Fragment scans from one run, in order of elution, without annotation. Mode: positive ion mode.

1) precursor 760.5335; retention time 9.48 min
87.042   12
121.057   12
144.987   11
147.108   12
157.085   13
168.033   10
179.120   14
184.076   11
191.048   11
198.861   12
212.846   11
215.175   10
254.042   13
254.824   12
309.017   11
312.789   16
316.767   11
358.742   13
381.766   10
383.751   13
389.263   12
428.708   11
430.697   18
432.513   15
432.699   19
434.685   11
490.654   21
546.611   24
547.711   11
548.611   20
550.606   13
552.615   11
598.472   19
668.160   11
758.362   12
760.534   100

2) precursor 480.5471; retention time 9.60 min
103.095   8
104.003   5
104.108   7
125.030   7
127.012   5
134.045   5
162.044   6
184.071   6
184.888   7
216.916   5
224.018   7
235.095   6
242.272   6
243.058   6
253.039   5
255.063   7
256.163   6
256.303   7
268.298   8
279.968   7
281.051   7
284.302   6
303.140   6
306.117   5
309.234   5
320.151   5
335.086   6
337.106   8
338.197   8
346.795   5
359.013   7
398.702   8
421.264   6
422.832   5
423.224   6
480.548   100

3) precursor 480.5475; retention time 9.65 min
112.996   6
121.098   7
124.999   7
133.084   5
137.133   6
151.011   5
153.065   5
168.035   5
184.070   6
185.914   5
186.897   7
196.867   5
225.075   5
228.232   6
228.283   5
229.230   4
239.089   5
254.831   7
256.261   5
256.312   6
259.044   4
268.291   5
303.160   5
305.098   5
309.202   4
319.170   8
330.842   4
336.174   6
336.419   6
337.108   5
338.104   6
343.216   5
399.940   4
457.851   5
478.339   6
480.547   100

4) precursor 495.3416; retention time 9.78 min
80.953   22
85.097   26
114.061   25
124.083   25
124.939   29
131.083   25
141.123   19
149.092   22
153.067   26
155.066   22
181.145   29
184.886   24
204.060   18
235.128   18
240.264   24
246.853   24
247.091   24
249.255   20
253.045   18
254.977   20
269.233   20
271.177   22
284.104   22
307.119   21
310.178   21
325.146   26
326.129   24
367.804   21
389.243   22
391.128   20
395.279   25
411.302   23
421.822   23
456.308   20
460.735   23
495.345   100

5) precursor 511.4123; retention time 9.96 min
98.923   11
104.104   16
109.101   12
132.988   7
140.899   9
144.010   11
151.011   7
152.009   8
164.085   10
168.032   11
171.006   13
184.893   10
211.042   8
242.847   8
244.843   9
249.151   10
254.048   7
282.284   10
283.257   19
286.831   9
292.917   8
307.101   11
316.112   7
337.163   9
358.775   7
369.235   8
387.238   7
398.098   7
406.803   9
425.213   14
432.144   10
451.046   8
452.267   7
471.335   11
508.320   10
511.410   100

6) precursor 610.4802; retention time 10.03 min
124.085   9
168.035   9
206.890   10
214.258   14
242.083   11
254.819   18
256.827   7
273.208   10
279.154   13
282.274   9
283.254   9
288.900   11
293.203   10
310.308   10
316.776   10
318.769   11
318.986   6
337.094   10
350.946   7
356.314   9
377.255   8
384.213   9
406.263   9
434.260   6
456.390   9
463.369   8
497.395   9
522.287   7
527.424   7
539.674   9
552.607   7
553.374   10
581.341   8
607.501   11
608.492   7
610.484   100

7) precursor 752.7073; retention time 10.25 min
87.976   15
101.092   15
184.891   17
196.861   18
198.863   14
203.133   15
211.092   17
254.818   29
256.822   30
335.268   22
336.260   17
370.749   20
372.738   34
374.736   62
374.801   16
376.729   19
380.724   15
385.269   15
391.754   14
425.733   15
427.733   34
428.696   27
429.731   24
430.699   93
432.695   100
434.690   60
481.708   15
483.699   23
485.693   32
485.734   17
486.657   43
487.695   41
488.657   45
492.651   16
543.648   16
544.618   17

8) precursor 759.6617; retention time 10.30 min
118.096   28
152.007   24
198.863   29
225.004   24
256.820   62
258.817   31
269.005   23
272.799   22
312.789   27
316.777   27
327.110   24
330.784   24
335.255   22
370.746   48
372.739   32
374.736   29
376.736   29
383.776   24
385.168   24
428.696   38
430.694   47
432.692   62
434.695   25
438.692   33
457.189   24
486.665   25
486.717   23
487.684   53
488.654   46
490.652   70
543.660   25
544.615   30
546.613   91
548.611   100
548.703   25
550.614   61

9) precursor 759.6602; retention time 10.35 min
101.071   13
151.109   14
165.065   13
193.125   12
213.011   16
225.105   12
254.824   37
256.824   27
276.268   29
284.118   13
294.270   18
312.779   18
361.288   13
365.156   12
370.737   13
372.742   24
372.781   13
374.738   19
376.730   20
388.733   13
388.856   13
427.288   20
430.700   19
432.697   25
434.696   33
438.695   19
441.711   12
486.666   22
487.694   24
488.654   39
489.228   12
490.652   100
544.622   27
546.615   72
548.614   58
560.985   15

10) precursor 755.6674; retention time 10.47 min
147.012   12
158.119   12
171.087   11
197.077   11
198.861   19
206.893   13
254.824   26
256.823   12
312.790   13
314.765   13
316.771   16
343.217   12
370.745   23
371.256   12
372.736   12
374.733   20
374.798   12
376.735   31
376.807   11
407.177   14
428.700   25
430.695   42
432.693   76
434.696   52
436.687   18
441.222   11
485.697   24
486.656   50
488.173   11
488.658   59
489.700   12
490.653   100
538.707   11
541.653   16
546.613   18
639.229   13

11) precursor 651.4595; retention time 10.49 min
124.090   5
140.047   4
178.000   4
217.104   3
218.859   3
233.030   3
254.826   4
256.817   4
256.953   4
258.813   5
260.823   3
279.749   3
291.151   3
294.106   3
295.102   3
332.269   3
335.256   10
335.298   3
336.261   9
337.271   8
339.116   4
345.179   3
355.279   3
359.179   3
362.150   4
391.011   3
396.142   5
426.889   3
460.353   3
491.396   4
492.375   3
493.378   3
533.268   3
637.988   3
642.732   4
651.459   100

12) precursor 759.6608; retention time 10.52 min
138.906   16
164.101   17
198.083   16
198.856   16
201.133   15
254.826   27
256.826   26
258.816   15
298.905   13
312.143   16
314.772   19
341.154   15
363.288   21
372.737   38
374.737   20
384.942   14
387.744   14
430.700   34
432.693   45
434.691   33
436.688   21
437.048   14
439.758   14
486.660   24
487.688   18
488.652   73
490.653   100
492.651   83
508.689   16
543.647   19
544.620   20
545.655   33
546.616   95
548.612   24
550.608   32
587.545   14

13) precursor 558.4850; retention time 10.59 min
110.071   8
117.078   10
140.079   8
140.896   9
167.119   6
168.043   13
177.079   9
196.860   8
200.853   7
206.886   7
216.919   9
232.068   11
232.941   7
243.845   8
252.141   9
254.822   15
256.818   7
258.810   6
265.155   8
265.258   9
307.143   7
313.112   7
324.061   7
360.932   7
396.101   7
415.096   8
420.227   9
441.020   7
441.246   6
442.194   7
467.227   8
481.052   6
521.200   8
531.507   6
551.536   8
558.482   100

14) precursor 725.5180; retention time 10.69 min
117.096   12
146.055   8
149.076   8
160.092   8
186.952   8
188.952   8
196.871   10
198.861   7
204.073   9
233.021   10
246.914   8
254.825   23
286.242   8
297.944   8
305.078   8
343.214   7
347.959   15
352.916   18
357.879   8
374.736   11
375.254   10
390.273   7
401.263   9
436.230   8
469.275   18
470.286   7
471.018   8
476.361   8
504.653   9
611.438   8
619.487   7
688.905   8
721.462   7
721.521   9
723.530   7
725.518   100

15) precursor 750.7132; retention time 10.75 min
98.919   14
196.860   22
237.224   15
254.822   23
256.817   37
258.819   22
314.778   21
316.779   23
323.074   14
369.782   21
370.738   16
371.776   21
372.737   49
373.161   14
374.736   42
376.726   44
423.743   16
425.740   33
426.350   13
427.738   37
428.698   84
429.734   31
429.830   16
430.695   100
431.727   22
432.694   91
434.684   42
480.741   26
481.694   24
483.700   45
485.695   19
487.700   34
487.772   15
488.653   24
520.974   14
538.711   18

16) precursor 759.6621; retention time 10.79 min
152.004   17
196.870   14
198.861   19
254.821   54
256.823   62
258.820   33
311.019   15
312.787   22
314.776   27
332.917   15
335.256   77
336.261   19
370.739   22
372.739   24
376.729   21
385.187   16
388.914   15
430.691   50
432.693   56
434.686   54
436.690   22
441.715   20
479.780   16
486.652   32
488.657   91
490.652   100
492.650   86
494.652   43
543.664   15
544.617   58
545.643   15
546.616   56
548.612   72
550.604   34
602.560   15
604.575   18

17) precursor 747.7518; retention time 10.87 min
138.058   15
158.854   15
168.040   13
233.029   13
256.822   30
265.178   14
291.221   13
314.780   13
333.798   14
335.259   21
341.157   14
367.779   18
369.778   32
370.735   46
371.243   14
371.772   17
372.738   75
373.779   15
374.734   69
376.730   28
422.783   29
423.741   25
425.741   58
427.737   40
428.698   82
428.742   14
430.697   100
431.733   14
432.692   26
476.684   15
477.783   17
480.742   28
481.697   29
483.698   24
536.709   15
690.014   13

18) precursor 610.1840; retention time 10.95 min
147.060   13
149.041   28
151.072   11
167.056   28
169.045   11
184.057   11
198.861   16
211.103   13
221.081   37
223.079   11
225.048   18
225.881   10
239.095   36
240.096   13
242.092   11
256.826   12
266.998   33
281.053   28
282.042   12
285.009   57
286.002   14
286.997   13
288.005   10
299.062   39
300.067   13
301.044   11
327.342   17
355.069   100
356.070   43
357.066   17
400.986   13
403.974   10
419.000   11
419.987   24
420.996   14
489.240   10

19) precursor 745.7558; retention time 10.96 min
109.106   18
191.092   15
200.887   15
254.821   25
256.818   40
256.847   14
312.777   23
316.774   41
318.763   15
335.269   18
366.816   23
367.780   41
369.781   60
370.737   50
371.774   36
372.736   100
374.734   55
376.737   21
416.219   15
422.778   26
423.747   23
425.743   49
427.741   47
428.006   16
428.700   25
429.741   33
430.693   36
476.748   14
478.741   15
480.742   16
481.697   16
482.739   18
496.446   16
518.979   14
606.555   15
718.527   15

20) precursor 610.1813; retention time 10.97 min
80.009   12
122.135   11
123.035   16
123.108   15
128.096   18
147.064   14
149.044   22
158.008   11
165.846   13
167.056   13
196.864   17
210.871   12
211.108   13
216.003   13
221.083   19
233.027   14
239.091   33
257.105   13
267.004   15
269.138   13
281.051   21
285.009   48
299.058   59
299.295   16
303.010   13
310.310   17
311.306   12
344.984   15
355.068   100
356.073   48
357.070   14
399.006   12
419.991   12
483.238   12
492.952   13
577.143   13

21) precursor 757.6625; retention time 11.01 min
168.035   18
196.069   14
198.859   17
219.956   14
239.153   15
254.819   40
256.818   71
289.006   14
312.785   37
345.931   15
348.294   16
349.943   15
365.903   17
370.740   21
371.250   14
372.735   31
374.739   35
376.733   43
384.909   14
384.999   17
427.756   14
428.701   40
430.695   82
432.689   64
434.690   62
436.683   49
486.651   40
487.695   19
488.656   100
490.422   16
543.665   17
544.618   35
545.656   17
546.611   68
548.609   39
583.478   15

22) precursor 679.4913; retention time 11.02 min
93.071   10
132.039   14
138.061   11
144.115   13
147.013   10
149.141   12
150.079   11
168.035   10
181.076   12
198.855   10
201.186   13
204.982   10
213.023   10
233.028   13
248.948   10
254.817   11
256.817   30
258.804   10
258.830   15
298.998   10
335.257   10
336.262   17
349.956   12
350.942   10
390.920   14
422.325   12
495.296   10
507.295   13
519.410   10
530.130   10
607.388   18
664.589   10
667.518   11
676.469   10
677.465   13
679.492   100

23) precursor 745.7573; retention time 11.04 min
86.011   11
149.024   9
198.867   11
206.890   9
223.881   9
235.134   9
254.818   11
260.819   11
260.919   10
275.186   10
312.775   11
314.780   16
316.779   21
367.780   21
369.774   41
370.741   28
371.779   20
372.739   100
374.738   19
376.731   28
395.212   13
420.785   13
422.785   23
425.740   16
427.738   15
428.701   15
429.747   27
430.700   17
432.684   12
464.006   10
477.777   10
478.741   25
480.746   15
481.772   11
679.495   13
681.495   12

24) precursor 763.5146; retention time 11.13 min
100.108   24
101.067   100
102.066   37
192.123   15
196.860   17
200.854   15
230.160   14
254.823   20
256.819   48
258.815   22
314.777   23
329.150   24
361.263   16
365.788   18
370.734   36
372.735   40
374.732   37
376.728   18
428.704   15
430.698   29
432.690   59
434.686   47
486.656   23
488.655   40
491.676   15
492.311   16
493.746   18
544.614   16
546.611   31
548.608   88
550.605   70
552.606   31
604.570   38
606.568   31
610.578   15
664.453   21

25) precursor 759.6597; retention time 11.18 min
196.865   19
198.860   16
230.912   14
254.819   22
256.818   14
283.852   12
312.783   14
314.775   27
316.767   16
328.761   14
335.765   12
354.083   13
362.829   12
370.736   29
372.732   32
374.734   17
374.769   16
376.741   29
383.755   12
388.708   13
392.811   14
428.693   21
430.692   48
432.693   42
434.688   22
436.684   27
438.776   15
486.661   24
488.652   60
489.681   13
490.651   100
495.754   18
544.618   43
546.611   83
548.608   52
550.602   36

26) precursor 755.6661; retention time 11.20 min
117.053   10
150.150   9
198.866   9
203.913   7
254.822   16
256.820   21
258.812   17
280.131   8
314.773   10
370.743   9
372.736   21
374.737   12
378.730   13
428.695   10
429.750   8
430.694   40
432.694   57
433.716   7
434.688   42
436.689   12
462.320   7
483.703   11
484.728   8
485.699   29
486.658   17
487.691   16
488.655   49
490.652   100
490.734   8
490.775   7
491.706   8
494.716   7
503.112   7
544.606   13
546.613   28
664.446   10

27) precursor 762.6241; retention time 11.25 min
132.959   13
138.908   18
140.900   12
148.082   12
196.860   11
198.862   23
214.878   11
216.920   12
254.823   22
290.762   13
314.780   21
324.138   12
357.069   11
362.828   12
370.744   22
372.746   30
374.734   16
376.730   16
428.698   19
430.702   36
432.695   36
434.688   33
486.664   17
488.663   28
490.653   49
492.655   47
492.779   11
544.614   18
546.616   50
548.616   100
550.612   78
552.610   13
602.585   12
604.584   19
606.576   36
608.566   11

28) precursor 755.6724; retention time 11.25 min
151.004   10
153.014   10
154.162   8
175.126   8
198.861   7
211.046   8
254.820   16
256.825   7
258.817   10
265.224   7
272.795   8
316.775   8
370.744   7
372.740   21
374.740   16
376.733   12
383.757   15
428.699   17
430.699   40
431.738   9
432.694   43
434.691   18
436.690   8
459.246   8
485.703   14
486.656   29
487.693   19
488.658   100
488.717   13
490.655   82
491.192   8
540.699   10
543.668   10
544.624   18
546.621   19
548.627   7

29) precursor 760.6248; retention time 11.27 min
121.951   14
184.084   15
196.863   31
254.820   31
270.056   15
272.942   13
301.940   13
314.770   12
328.748   16
370.739   31
374.734   18
376.732   25
378.727   22
388.701   22
388.750   13
428.694   22
430.697   54
432.692   51
434.684   43
436.696   47
438.686   13
486.657   13
488.651   61
490.655   93
495.707   13
544.612   26
545.673   20
546.617   75
548.612   100
548.735   20
550.609   69
552.607   22
554.609   14
614.621   14
643.351   14
699.546   13

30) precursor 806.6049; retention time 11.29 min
107.967   9
115.072   10
146.052   10
198.863   23
209.074   9
210.108   9
212.996   11
218.914   10
233.033   11
249.107   13
254.054   10
254.827   18
256.818   10
277.002   10
348.937   11
350.937   11
374.731   13
396.782   11
396.932   10
400.286   11
450.383   9
479.383   9
488.746   9
488.808   10
494.702   12
502.996   10
510.603   10
546.594   10
610.581   10
633.585   9
644.509   10
691.479   15
750.956   10
751.076   9
770.662   14
806.614   100

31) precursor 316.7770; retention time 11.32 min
73.895   71
75.917   47
80.946   61
82.941   57
111.079   52
138.905   74
140.900   49
142.896   53
148.089   51
150.064   49
153.053   100
162.080   49
173.884   48
179.121   49
196.859   53
198.865   56
200.857   63
202.053   56
213.107   73
213.139   49
214.165   51
215.092   79
216.159   52
217.116   46
223.136   54
224.125   58
230.153   73
245.155   44
255.162   51
272.155   48
273.141   55
299.146   73
299.170   45
314.205   44
314.324   44
315.183   51

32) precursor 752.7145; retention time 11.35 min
184.825   15
198.862   13
254.829   29
256.818   33
262.912   13
288.725   12
370.743   21
371.778   22
372.738   25
374.738   29
376.735   34
398.183   12
399.187   13
425.745   18
427.741   14
428.697   23
428.934   14
429.738   12
430.699   82
431.771   13
432.697   100
432.754   14
434.690   66
436.687   14
459.680   13
483.704   49
485.692   18
486.662   63
487.698   19
488.658   72
489.693   18
490.654   34
535.758   13
538.707   18
544.616   22
636.329   12

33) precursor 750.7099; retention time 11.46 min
138.904   19
178.878   11
209.106   12
240.083   13
254.825   13
260.813   11
270.795   10
312.776   14
314.773   16
370.744   19
371.783   17
372.740   34
374.738   24
375.241   10
376.729   16
378.729   10
378.819   13
422.795   11
424.178   10
425.760   11
427.740   33
428.698   43
429.730   32
429.794   10
430.698   100
432.693   69
434.687   21
481.692   11
482.738   13
483.704   42
485.691   19
486.659   11
487.687   10
488.653   36
490.659   16
536.692   15

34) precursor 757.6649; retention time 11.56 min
137.131   9
140.899   19
142.900   9
149.022   10
196.863   20
198.860   14
254.823   28
256.822   23
262.779   9
290.954   10
305.703   10
314.780   11
370.737   16
372.738   14
374.739   11
376.733   14
387.753   9
428.700   20
430.695   31
431.460   9
432.694   52
434.692   49
436.684   11
438.690   10
485.698   12
486.657   26
488.658   54
489.695   16
490.652   100
492.651   45
494.710   9
544.623   19
546.616   35
548.606   21
571.011   9
602.562   13

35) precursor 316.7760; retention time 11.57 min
80.946   100
82.942   19
83.083   17
104.009   15
105.011   16
119.008   14
129.068   17
135.074   16
138.903   11
140.899   13
147.106   20
148.079   19
149.060   30
162.067   20
186.094   13
194.127   11
196.870   13
198.869   16
200.856   14
204.078   13
213.113   20
215.085   14
215.126   15
229.129   15
231.122   13
252.135   10
256.071   17
256.122   25
257.132   20
261.096   17
272.089   15
277.132   13
278.140   30
298.122   11
303.137   12
315.178   14

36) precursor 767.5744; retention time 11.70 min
124.085   20
215.023   17
252.969   18
254.051   19
254.825   82
256.821   56
258.816   58
272.794   24
312.792   32
314.776   19
316.772   19
351.288   18
370.736   29
372.740   41
374.732   41
392.714   17
392.978   19
428.696   40
430.696   100
432.690   51
434.686   51
436.693   29
443.718   26
448.667   23
486.661   30
488.655   59
490.651   50
494.659   23
498.974   17
499.685   19
546.612   56
548.604   38
550.610   73
552.606   26
606.573   70
608.562   82

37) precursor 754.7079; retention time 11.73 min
80.948   11
140.902   11
150.137   10
196.866   20
254.820   34
256.820   31
258.818   11
314.772   11
316.085   10
332.367   11
351.755   10
370.745   20
372.740   26
374.736   39
378.725   12
384.751   9
427.738   14
428.695   25
430.694   100
431.734   12
432.694   76
434.691   53
434.753   10
436.688   9
475.329   10
485.699   19
486.657   12
487.697   18
488.657   76
489.726   9
490.654   55
538.697   10
544.620   9
545.652   16
546.610   14
547.661   9

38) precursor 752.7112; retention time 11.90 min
211.095   10
219.150   11
254.822   19
256.818   19
267.121   11
312.778   15
314.780   11
339.226   11
364.283   12
365.080   10
366.205   10
369.782   10
374.734   45
376.734   17
378.727   13
384.872   10
428.694   27
429.732   15
430.695   80
432.693   100
432.766   14
434.694   40
480.734   15
482.736   14
483.698   22
484.738   13
485.690   28
486.657   47
487.697   26
488.655   44
489.692   13
490.656   39
492.654   11
540.703   14
579.311   10
590.571   10

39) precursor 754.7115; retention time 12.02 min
196.864   22
198.862   30
256.819   30
258.816   29
281.128   14
285.248   15
286.877   13
291.152   14
295.120   14
296.228   14
317.232   12
328.173   12
361.130   15
370.737   21
372.744   33
374.744   20
376.729   13
390.796   13
427.749   15
429.742   14
430.699   61
432.697   100
432.778   15
434.690   57
436.683   18
448.727   13
470.820   13
480.735   14
483.710   14
485.696   20
486.660   69
487.699   19
488.658   61
490.653   88
492.657   23
544.617   36

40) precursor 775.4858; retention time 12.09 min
124.085   28
183.181   16
196.863   25
214.869   18
254.822   33
256.819   100
258.820   36
306.356   16
314.780   21
316.771   25
318.769   21
369.793   17
370.742   29
371.090   17
372.737   51
374.731   38
375.399   16
376.726   18
428.696   17
430.696   49
432.692   46
434.685   22
436.685   22
441.985   17
488.653   32
490.657   17
492.658   34
506.617   21
510.620   23
544.613   26
546.613   19
548.606   32
550.609   39
579.195   17
606.560   19
608.572   33

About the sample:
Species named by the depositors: Porites
MS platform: maXis
Method: maXis QTOF
Project: Coral Interface Metabolomics
Keywords: Coral
